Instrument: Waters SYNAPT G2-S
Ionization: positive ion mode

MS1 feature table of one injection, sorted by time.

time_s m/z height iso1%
955 548.234 4.0e2 -
955 599.335 2.5e2 -
956 205.660 2.6e2 -
956 343.223 2.5e2 -
956 514.287 2.5e2 -
956 325.207 2.6e2 -
957 275.044 2.8e2 -
957 332.207 2.6e2 -
957 545.322 2.1e2 -
957 279.166 2.1e2 -
957 365.217 3.0e2 -
957 514.299 2.9e2 -
957 170.125 3.1e2 -
958 351.221 2.5e2 -
958 589.261 2.7e2 -
959 343.219 3.6e2 -
959 582.328 2.6e2 38
959 324.199 2.6e2 -
959 486.289 2.0e2 -
959 330.198 2.1e2 -
959 402.724 4.1e2 -
959 301.670 4.0e2 -
959 531.304 2.1e2 -
959 514.278 3.0e2 -
960 176.126 2.4e2 -
960 343.722 3.4e2 -
960 301.673 2.7e2 -
960 403.225 3.0e2 -
960 332.207 2.8e2 -
960 386.738 2.2e2 -
961 581.321 3.9e2 -
961 284.326 2.1e2 -
961 365.218 3.5e2 -
961 447.261 3.3e2 -
961 176.125 2.2e2 -
961 205.659 2.0e2 -
961 170.127 3.8e2 -
961 364.731 2.2e2 -
961 291.126 2.1e2 -
962 514.284 4.1e2 -
962 291.134 2.9e2 -
962 139.122 2.7e2 -
962 275.042 2.1e2 -
962 139.999 2.3e2 -
962 154.975 2.2e2 -
962 425.230 2.2e2 -
962 515.287 2.1e2 -
963 170.125 3.3e2 -
963 365.226 2.1e2 -
963 365.219 4.1e2 -
963 301.670 2.8e2 -
963 309.208 2.2e2 -
964 158.993 2.9e2 -
964 309.203 3.4e2 -
964 302.172 2.4e2 -
965 367.261 2.1e2 -
965 291.131 3.8e2 -
965 398.745 2.3e2 -
967 548.229 2.7e2 55
967 514.301 2.5e2 -
967 325.209 2.1e2 -
968 176.125 2.1e2 -
968 353.236 2.1e2 -
968 343.717 2.1e2 -
968 425.230 2.8e2 62
968 581.319 2.1e2 -
968 365.229 3.0e2 -
969 324.199 2.4e2 -
969 284.325 3.2e2 -
969 531.307 2.3e2 -
970 309.205 2.6e2 -
970 332.204 2.1e2 -
970 514.288 3.7e2 -
970 351.219 2.1e2 -
970 402.727 3.2e2 -
970 301.671 2.4e2 -
971 364.726 3.3e2 -
971 589.261 2.2e2 -
971 351.228 2.0e2 -
971 158.994 2.5e2 -
972 448.248 2.9e2 -
972 425.227 2.7e2 -
973 491.273 2.4e2 -
973 581.321 3.6e2 -
973 403.227 2.4e2 -
973 438.286 2.3e2 -
973 411.732 2.2e2 -
974 343.221 2.1e2 -
974 325.207 2.0e2 -
974 402.726 4.0e2 -
974 284.328 2.1e2 -
974 59.060 2.1e2 -
975 581.329 2.4e2 57
976 332.204 2.2e2 -
976 324.199 2.8e2 -
976 301.669 2.8e2 -
976 364.726 3.3e2 -
976 171.110 2.2e2 -
976 514.278 2.1e2 -
977 402.727 3.3e2 -
